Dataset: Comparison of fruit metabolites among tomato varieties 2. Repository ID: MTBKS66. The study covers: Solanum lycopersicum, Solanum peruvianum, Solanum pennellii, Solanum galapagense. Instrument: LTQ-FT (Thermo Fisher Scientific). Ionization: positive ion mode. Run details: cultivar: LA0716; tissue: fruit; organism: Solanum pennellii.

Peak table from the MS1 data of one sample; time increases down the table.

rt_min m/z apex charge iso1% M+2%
32.83 609.289 2.5e5 1 39 -
32.86 235.181 4.2e5 - - -
32.96 378.035 5.5e5 - - -
32.96 376.038 5.5e5 - - -
33.02 235.181 4.3e5 - - -
33.02 810.416 2.3e5 2 87 -
33.12 235.181 4.6e5 1 16 -
33.30 235.180 4.9e5 - - -
33.34 376.039 5.4e5 - - -
33.40 373.186 6.5e5 1 21 -
33.40 408.224 2.9e5 1 12 -
33.43 803.373 2.8e5 1 49 5
33.43 819.347 2.5e5 1 26 7
33.49 781.391 3.1e6 1 41 12
33.49 798.419 2.5e6 1 39 10
33.49 373.188 8.0e5 1 17 -
33.49 376.041 4.8e5 - - -
33.49 781.374 4.3e5 1 32 -
33.49 803.379 3.9e5 1 35 3
33.49 408.226 3.6e5 1 15 -
33.52 609.288 3.8e5 1 32 -
33.52 798.401 2.2e5 - - -
33.65 235.181 4.4e5 - - -
33.69 376.038 5.3e5 - - -
33.72 378.035 5.3e5 1 15 5
33.72 235.181 4.8e5 - - -
33.72 810.415 2.3e5 2 97 -
33.75 376.039 5.0e5 - - -
33.82 235.180 4.5e5 - - -
33.95 235.180 4.8e5 1 16 -
33.95 266.233 2.0e5 - - -
34.01 378.036 5.0e5 - - -
34.04 387.201 2.2e5 1 19 -
34.09 387.180 3.4e5 1 20 -
34.12 266.233 5.0e5 1 14 -
34.12 249.206 4.6e5 1 13 -
34.26 376.038 5.3e5 1 2 -
34.26 249.206 2.3e5 1 19 -
34.32 235.180 5.0e5 1 11 -
34.32 266.233 2.4e5 - - -
34.38 609.281 5.3e5 1 35 -
34.46 253.085 7.7e6 1 14 1
34.46 505.164 1.6e6 1 33 5
34.46 254.089 1.2e6 1 8 -
34.61 254.090 2.8e5 - - -
34.63 253.087 9.3e5 - - -
34.66 387.202 1.4e6 1 19 -
34.66 303.145 3.1e5 1 12 -
34.70 826.447 3.7e6 1 43 11
34.70 809.424 7.1e5 1 49 14
34.70 847.380 5.3e5 1 42 7
34.70 422.240 4.3e5 1 15 -
34.70 831.407 3.2e5 1 32 9
34.73 609.287 3.5e5 - - -
34.76 235.181 4.2e5 - - -
35.02 235.181 4.6e5 1 2 -
35.06 376.038 5.6e5 - - -
35.09 235.181 5.2e5 1 2 -
35.19 378.036 5.5e5 1 14 1
35.19 609.282 5.0e5 1 32 -
35.19 810.919 1.9e5 1 14 -
35.31 378.036 5.3e5 - - -
35.31 376.039 5.2e5 - - -
35.31 422.239 2.5e5 1 15 -
35.31 388.205 1.8e5 - - -
35.34 827.449 5.8e5 1 27 -
35.34 831.403 2.3e5 1 33 10
35.34 847.377 2.0e5 1 35 -
35.37 387.202 1.5e6 1 22 -
35.44 809.426 4.8e6 1 41 12
35.44 826.451 3.1e6 1 43 11
35.44 809.409 7.4e5 - - -
35.44 376.041 4.4e5 1 11 97
35.44 422.243 4.4e5 1 14 -
35.44 831.413 4.0e5 1 33 6
35.44 847.387 3.6e5 1 35 6
35.44 303.146 2.3e5 1 9 -
35.50 609.289 3.3e5 1 33 -
35.54 235.181 4.3e5 - - -
35.54 809.398 2.1e5 - - -
35.57 388.206 1.8e5 - - -
35.63 378.035 5.9e5 - - -
35.63 376.038 5.6e5 - - -
35.67 235.181 5.5e5 1 14 -
35.93 518.325 2.0e5 1 28 -
36.06 235.181 5.1e5 1 13 -
36.16 810.918 2.1e5 - - -
36.51 235.181 5.2e5 1 13 -
36.54 376.038 6.0e5 1 15 97
36.54 609.282 5.5e5 1 34 -
36.58 235.181 5.8e5 1 11 -
36.64 518.325 2.3e5 1 24 -
36.76 315.087 8.4e5 1 15 -
36.79 854.476 7.6e5 1 46 9
36.79 436.255 1.9e5 1 19 -
36.83 401.218 3.4e5 1 19 -
36.89 378.035 5.9e5 - - -
37.11 478.293 5.3e5 1 21 2
37.20 235.181 5.3e5 - - -
37.26 235.181 6.0e5 - - -
